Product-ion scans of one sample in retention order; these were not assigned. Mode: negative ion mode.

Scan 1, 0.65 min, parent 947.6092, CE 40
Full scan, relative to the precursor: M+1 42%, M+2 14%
57.0491(3), 70.0735(3), 78.9590(13), 140.0120(6), 152.9963(4)
196.0380(8), 201.0715(33), 202.0788(96), 203.0867(100), 255.2330(92)
447.1248(3), 452.2781(67), 459.8113(3), 480.3065(3)

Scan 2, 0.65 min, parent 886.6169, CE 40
78.9591(23), 96.9700(7), 152.9959(12), 201.0714(32), 202.0788(100)
203.0871(96), 241.0126(10), 255.2325(20), 283.2636(13), 284.2693(6)
303.2336(6), 345.2796(5), 391.2857(70), 480.3101(25)

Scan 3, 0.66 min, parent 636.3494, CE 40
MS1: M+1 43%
59.0139(53), 73.0154(3), 78.9594(7), 141.0172(34), 149.0654(2)
201.0710(33), 202.0788(100), 203.0316(2), 203.0867(98), 255.2327(4)
337.3113(9), 392.1880(3), 562.3903(8)

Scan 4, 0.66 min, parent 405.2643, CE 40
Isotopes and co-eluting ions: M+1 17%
201.0717(26), 202.0788(85), 203.0869(78), 387.2516(5), 405.2645(100)

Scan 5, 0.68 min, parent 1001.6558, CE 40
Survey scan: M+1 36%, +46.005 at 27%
65.0841(3), 78.9593(8), 196.0387(5), 201.0724(25), 202.0788(100)
203.0871(93), 281.2492(22), 283.2641(14), 309.2812(4), 351.8525(3)
478.2944(18), 480.3091(9), 559.6199(3), 683.5525(3)

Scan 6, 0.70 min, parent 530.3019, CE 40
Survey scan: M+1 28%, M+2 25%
61.9886(5), 78.9593(11), 201.0714(23), 202.0788(100), 202.1030(4)
203.0870(95), 224.0692(7), 242.0815(3), 255.1988(3), 255.2334(86)
255.2682(4), 305.2483(10), 333.2817(4), 480.3091(61)

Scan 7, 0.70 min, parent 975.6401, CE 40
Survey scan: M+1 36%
78.9589(13), 140.0117(5), 196.0388(12), 201.0716(23), 202.0788(98)
203.0866(100), 255.2332(24), 281.2478(4), 282.2531(4), 283.2644(77)
452.2788(18), 478.2955(6), 479.2967(3), 480.3095(64)

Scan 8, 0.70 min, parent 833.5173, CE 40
53.0166(3), 78.9590(16), 152.9960(16), 201.0711(27), 202.0788(99)
203.0868(100), 241.2891(3), 256.2348(3), 283.2648(27), 304.1277(3)
419.2561(8), 437.2673(5), 591.9919(4), 747.4980(10)

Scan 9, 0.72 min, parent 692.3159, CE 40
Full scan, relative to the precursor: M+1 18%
121.9501(3), 201.0280(3), 201.0711(32), 202.0788(100), 203.0868(92)
242.3064(2), 255.2332(21), 414.8247(3), 452.2789(12), 540.1297(3)

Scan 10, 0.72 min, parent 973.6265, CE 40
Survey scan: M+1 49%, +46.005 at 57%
78.9593(12), 140.0121(6), 196.0379(6), 201.0718(32), 202.0788(100)
202.1029(4), 203.0526(3), 203.0874(87), 255.2336(7), 281.2489(66)
452.2760(6), 466.3869(3), 478.2938(55), 830.2826(3)

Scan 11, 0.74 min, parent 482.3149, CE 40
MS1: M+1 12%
78.9591(10), 152.9959(18), 201.0717(28), 202.0788(97), 202.9810(2)
203.0869(100), 255.2330(64), 258.2437(2)

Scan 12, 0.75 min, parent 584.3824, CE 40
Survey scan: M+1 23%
61.9884(62), 78.9594(4), 152.9970(3), 201.0721(23), 202.0788(100)
203.0532(2), 203.0869(94), 284.2683(3)

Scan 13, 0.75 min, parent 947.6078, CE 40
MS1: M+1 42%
78.9593(6), 158.8659(2), 201.0713(29), 202.0788(100), 203.0870(98)
255.2328(29), 392.1646(2), 452.2768(22)

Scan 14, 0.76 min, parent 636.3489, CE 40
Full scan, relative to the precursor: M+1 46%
59.0139(28), 78.9590(2), 116.9289(4), 141.0171(17), 201.0715(30)
202.0788(100), 203.0515(3), 203.0868(93), 337.3138(3), 562.3860(3)

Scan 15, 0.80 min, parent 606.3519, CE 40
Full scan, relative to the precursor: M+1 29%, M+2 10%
78.9591(5), 111.0201(100), 152.9966(4), 201.0720(7), 202.0788(23)
203.0870(24), 307.2635(2), 532.3451(2), 546.2689(2)

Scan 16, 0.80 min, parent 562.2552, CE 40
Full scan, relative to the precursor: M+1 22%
78.9590(39), 152.9959(51), 196.0376(8), 201.0714(27), 202.0788(94)
203.0870(100), 214.1405(3), 277.9856(5), 283.2639(20), 295.9934(4)
480.3036(15), 529.5458(4), 547.2273(3), 562.2497(25)

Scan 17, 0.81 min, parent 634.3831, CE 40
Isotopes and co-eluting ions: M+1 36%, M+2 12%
111.0201(100), 201.0712(20), 202.0788(57), 203.0869(50)

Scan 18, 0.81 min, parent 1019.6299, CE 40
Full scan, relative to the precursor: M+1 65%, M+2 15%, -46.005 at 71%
59.0249(3), 78.9591(17), 81.9596(3), 152.9957(41), 154.9338(3)
171.0076(4), 201.0716(30), 202.0788(100), 203.0869(94), 392.0308(3)
437.2691(17), 502.7287(3), 524.2986(18), 682.1566(3)

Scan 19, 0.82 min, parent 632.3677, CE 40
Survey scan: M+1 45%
72.0832(3), 78.9594(3), 85.0208(2), 111.0201(62), 201.0711(28)
202.0788(100), 203.0869(91), 335.9309(3), 384.0088(3), 484.9334(3)

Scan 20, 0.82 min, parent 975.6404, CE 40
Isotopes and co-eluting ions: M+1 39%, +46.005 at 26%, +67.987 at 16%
65.0374(3), 78.9593(5), 147.8190(3), 201.0713(31), 202.0788(90)
203.0870(100), 249.8251(3), 255.2341(6), 283.2646(18), 436.3009(3)
452.2795(6), 480.3078(18), 584.2756(3), 830.9723(3)

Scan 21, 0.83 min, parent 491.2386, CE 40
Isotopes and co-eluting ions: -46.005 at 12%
78.9590(22), 152.9959(44), 201.0723(23), 202.0788(97), 203.0867(100)
327.9505(3), 409.2376(16)

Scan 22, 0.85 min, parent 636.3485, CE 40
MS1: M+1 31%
59.0139(23), 76.0371(3), 78.9589(7), 141.0169(19), 201.0716(26)
202.0788(94), 203.0868(100), 219.0817(4), 576.0433(3)

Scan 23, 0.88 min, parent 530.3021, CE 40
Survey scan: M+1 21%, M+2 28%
78.9594(8), 123.0166(3), 201.0715(27), 202.0788(100), 203.0865(96)
229.7959(4), 255.2338(42), 261.0419(4), 275.8125(3), 305.2510(5)
359.2871(4), 480.3100(33), 492.0337(3)

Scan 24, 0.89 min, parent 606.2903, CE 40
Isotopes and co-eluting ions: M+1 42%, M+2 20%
78.9593(28), 101.1261(4), 126.0075(4), 152.9960(10), 201.0714(27)
202.0788(100), 203.0872(93), 223.9829(5), 261.9980(8), 280.0063(5)
307.2655(7), 403.2134(4), 490.2386(4), 546.2676(11)

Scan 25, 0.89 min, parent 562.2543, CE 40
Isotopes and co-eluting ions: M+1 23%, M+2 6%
78.9591(61), 96.9696(4), 152.9959(72), 185.8671(4), 196.0390(6)
201.0717(26), 202.0788(100), 203.0869(89), 273.3254(4), 277.9849(7)
283.2649(23), 354.7751(4), 480.3104(8), 562.2542(38)

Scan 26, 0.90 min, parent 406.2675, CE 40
63.0365(3), 173.9934(3), 201.0717(33), 202.0788(100), 203.0871(92)
290.2208(4), 406.2680(49)

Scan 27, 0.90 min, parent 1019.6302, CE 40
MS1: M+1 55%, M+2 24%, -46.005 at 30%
78.9594(14), 152.9959(28), 201.0713(30), 202.0573(2), 202.0788(100)
203.0515(4), 203.0869(88), 437.2687(8), 524.3008(11), 554.3221(3)

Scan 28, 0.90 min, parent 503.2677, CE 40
94.1230(3), 201.0719(25), 202.0788(98), 202.9761(4), 203.0872(100)
407.2810(23)

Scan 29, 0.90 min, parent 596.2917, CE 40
59.0140(5), 78.9589(8), 133.8453(4), 152.9959(14), 201.0713(33)
202.0788(100), 203.0867(89), 279.2340(5), 280.2375(9), 310.7300(4)
596.2952(12)

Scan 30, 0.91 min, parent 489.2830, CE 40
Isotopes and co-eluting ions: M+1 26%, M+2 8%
59.0142(3), 83.0808(3), 201.0710(31), 202.0788(100), 203.0866(95)
246.2393(3), 407.2807(26), 489.2769(18)

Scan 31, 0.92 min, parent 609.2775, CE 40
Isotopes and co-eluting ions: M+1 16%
61.9884(5), 78.9590(15), 79.9863(3), 84.9846(4), 152.9957(24)
201.0715(35), 202.0788(97), 203.0868(100), 237.8278(3), 331.6695(3)
437.2697(4), 524.2975(5), 546.2810(10), 609.2739(5)

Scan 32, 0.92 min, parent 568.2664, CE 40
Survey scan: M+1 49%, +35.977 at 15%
78.9589(14), 152.9958(17), 201.0711(34), 202.0788(96), 203.0869(100)
262.0095(4), 269.2495(13), 481.2365(3), 485.1516(3), 494.3284(8)

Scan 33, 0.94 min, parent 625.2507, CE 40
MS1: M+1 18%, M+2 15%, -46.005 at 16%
50.8996(4), 78.9591(15), 101.0782(3), 122.1580(3), 131.0807(3)
152.9963(25), 201.0719(29), 202.0788(100), 203.0870(99), 309.2810(4)
437.2682(11), 524.3060(4)

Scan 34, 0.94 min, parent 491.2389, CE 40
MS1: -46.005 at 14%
78.9592(14), 152.9960(23), 201.0723(33), 202.0788(100), 203.0520(4)
203.0870(83), 214.0488(3), 246.8563(3), 290.0234(3), 409.2383(7)

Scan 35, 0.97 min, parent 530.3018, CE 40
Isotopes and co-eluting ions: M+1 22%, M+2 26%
118.9524(3), 193.9419(3), 201.0713(27), 202.0788(94), 203.0867(100)
255.2327(18), 480.3089(10), 527.4305(3)

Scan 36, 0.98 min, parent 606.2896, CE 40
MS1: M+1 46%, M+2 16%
78.9592(21), 97.0865(3), 152.9962(5), 201.0719(33), 202.0788(100)
203.0872(91), 223.9846(3), 261.9967(5), 280.0071(5), 307.2668(6)
403.2115(6), 490.2451(4), 532.3432(3), 546.2682(12)

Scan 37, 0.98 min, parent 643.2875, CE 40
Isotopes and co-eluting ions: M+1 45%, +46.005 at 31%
78.9590(6), 94.9781(2), 106.1230(3), 152.9964(6), 201.0718(24)
202.0788(100), 202.1029(5), 203.0870(82), 315.0463(3), 402.3155(3)
509.2444(3), 554.5139(3), 572.8824(3), 643.2880(9)

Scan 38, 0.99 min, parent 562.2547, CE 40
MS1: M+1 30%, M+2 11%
77.9357(3), 78.9076(3), 78.9592(33), 151.9678(3), 152.9961(43)
201.0719(30), 202.0788(96), 202.9761(3), 203.0871(100), 221.9588(3)
283.2645(10), 295.9953(3), 480.3133(3), 562.2527(25)

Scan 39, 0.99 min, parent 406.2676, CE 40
81.0930(4), 93.0335(3), 188.8262(3), 201.0718(28), 202.0788(100)
203.0518(3), 203.0868(100), 406.2675(35)

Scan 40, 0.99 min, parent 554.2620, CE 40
59.0139(23), 78.9590(13), 152.9959(3), 168.0434(3), 201.0706(9)
202.0788(29), 203.0870(27), 224.0690(8), 242.0804(2), 255.2329(100)
255.2683(2), 480.3094(62), 554.2606(3)

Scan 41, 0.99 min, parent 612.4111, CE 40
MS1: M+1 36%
59.0140(6), 116.9289(8), 201.0715(27), 202.0788(100), 203.0870(93)
219.0822(3), 275.1056(3), 295.7314(3), 350.7878(3), 407.2802(24)
467.0469(2)

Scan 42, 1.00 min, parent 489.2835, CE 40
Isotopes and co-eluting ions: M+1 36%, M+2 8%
79.9827(3), 201.0281(3), 201.0717(28), 202.0788(100), 203.0869(93)
407.2799(27), 407.8279(3), 429.2599(3), 489.2784(18)

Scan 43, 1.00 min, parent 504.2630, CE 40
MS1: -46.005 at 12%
119.0175(3), 155.1146(2), 201.0718(25), 202.0788(100), 203.0523(3)
203.0870(97), 219.0861(3), 279.2339(8), 307.2668(12), 380.2338(3)
490.8335(3), 504.2556(18)

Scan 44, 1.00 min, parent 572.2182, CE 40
63.9642(2), 78.9592(11), 130.0619(3), 152.9959(21), 201.0719(29)
202.0788(100), 203.0869(91), 241.0120(3), 255.2339(5), 256.2369(8)
572.2112(10)

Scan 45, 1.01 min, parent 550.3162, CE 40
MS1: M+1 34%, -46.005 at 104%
70.0467(3), 78.9592(11), 99.9443(3), 152.9963(19), 164.8024(3)
201.0716(30), 202.0788(98), 202.1029(5), 203.0514(3), 203.0871(100)
256.8354(3), 463.2849(8)

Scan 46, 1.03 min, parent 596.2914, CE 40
78.9591(9), 96.9701(3), 138.8586(3), 152.9967(10), 201.0717(28)
202.0788(90), 203.0510(3), 203.0869(100), 241.0108(3), 280.2379(7)
410.3462(3), 596.2901(19)

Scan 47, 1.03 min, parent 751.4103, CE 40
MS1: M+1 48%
78.9592(8), 101.9190(3), 152.9964(6), 192.9352(3), 201.0714(31)
202.0788(100), 202.1029(5), 203.0867(96), 245.1734(3), 476.0785(3)
546.2793(9)

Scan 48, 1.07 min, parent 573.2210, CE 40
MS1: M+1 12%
91.0816(3), 152.9963(5), 201.0292(4), 201.0714(30), 202.0788(100)
203.0869(89), 291.8726(3), 316.0552(3), 419.3443(2), 573.2217(8)

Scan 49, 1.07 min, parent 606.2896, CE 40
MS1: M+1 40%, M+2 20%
64.9233(3), 75.0340(3), 78.9590(18), 201.0716(28), 202.0788(100)
203.0869(94), 261.9963(6), 266.9821(3), 280.0090(5), 310.8983(3)
403.2115(3), 532.3382(4), 539.2643(3), 546.2696(16)

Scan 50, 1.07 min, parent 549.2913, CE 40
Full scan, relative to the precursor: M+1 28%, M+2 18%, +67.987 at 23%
62.9382(3), 70.9809(3), 201.0715(28), 202.0532(4), 202.0788(100)
203.0518(4), 203.0869(99), 447.2636(6), 489.2688(6), 549.2947(6)

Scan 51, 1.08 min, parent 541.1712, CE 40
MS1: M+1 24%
134.0473(100), 152.9960(5), 201.0718(27), 202.0788(83), 203.0340(3)
203.0867(86), 249.0836(2), 271.0641(16), 406.1184(11), 541.1731(15)

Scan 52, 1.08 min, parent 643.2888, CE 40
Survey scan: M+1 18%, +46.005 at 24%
78.9594(13), 97.0575(3), 137.0453(3), 152.9960(15), 201.0718(37)
202.0788(100), 203.0517(4), 203.0871(98), 384.8037(3), 419.4791(3)
546.2810(10)

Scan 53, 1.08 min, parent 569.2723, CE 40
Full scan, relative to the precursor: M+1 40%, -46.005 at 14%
78.9593(4), 131.0482(3), 152.9961(6), 201.0718(32), 202.0788(98)
203.0870(100), 296.7162(3), 569.2770(5)

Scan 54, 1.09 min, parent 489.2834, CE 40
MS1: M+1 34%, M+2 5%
201.0710(30), 202.0788(91), 202.9788(3), 203.0867(100), 249.7928(3)
309.1341(3), 334.8729(3), 338.2932(3), 405.2646(4), 407.2802(58)
489.2823(44)

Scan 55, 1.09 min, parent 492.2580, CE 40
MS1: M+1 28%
51.9139(3), 61.9884(30), 78.9589(3), 125.1217(3), 140.0087(3)
176.8578(3), 201.0722(29), 202.0540(3), 202.0788(100), 203.0867(97)
492.2591(15)

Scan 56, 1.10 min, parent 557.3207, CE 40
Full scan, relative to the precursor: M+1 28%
61.9884(36), 78.9591(3), 201.0712(30), 202.0788(100), 203.0868(91)

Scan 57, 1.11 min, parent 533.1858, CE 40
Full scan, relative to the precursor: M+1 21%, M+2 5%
134.0473(100), 201.0716(21), 202.0788(78), 203.0867(70), 213.9966(2)
255.9795(2), 416.0552(2), 452.5406(2)

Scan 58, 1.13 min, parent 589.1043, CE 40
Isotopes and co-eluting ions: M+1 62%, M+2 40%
134.0479(13), 201.0713(28), 202.0788(100), 202.9792(4), 203.0872(91)
208.9780(3), 219.9802(4), 401.9565(3)

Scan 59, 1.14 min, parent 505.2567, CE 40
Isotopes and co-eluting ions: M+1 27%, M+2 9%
59.0143(3), 201.0283(3), 201.0717(25), 202.0788(100), 203.0870(91)
242.7242(3), 337.0417(3), 405.2670(3), 407.2810(83), 445.2386(4)
505.2613(16)

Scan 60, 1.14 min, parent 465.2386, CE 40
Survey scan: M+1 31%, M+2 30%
69.8831(3), 70.9283(3), 78.9594(4), 96.9606(6), 113.9098(3)
134.0472(4), 173.0438(3), 201.0714(26), 202.0788(100), 203.0872(87)
407.2827(7), 465.2453(15)

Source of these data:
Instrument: Thermo Orbitrap Exploris 120
Run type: pooled QC
This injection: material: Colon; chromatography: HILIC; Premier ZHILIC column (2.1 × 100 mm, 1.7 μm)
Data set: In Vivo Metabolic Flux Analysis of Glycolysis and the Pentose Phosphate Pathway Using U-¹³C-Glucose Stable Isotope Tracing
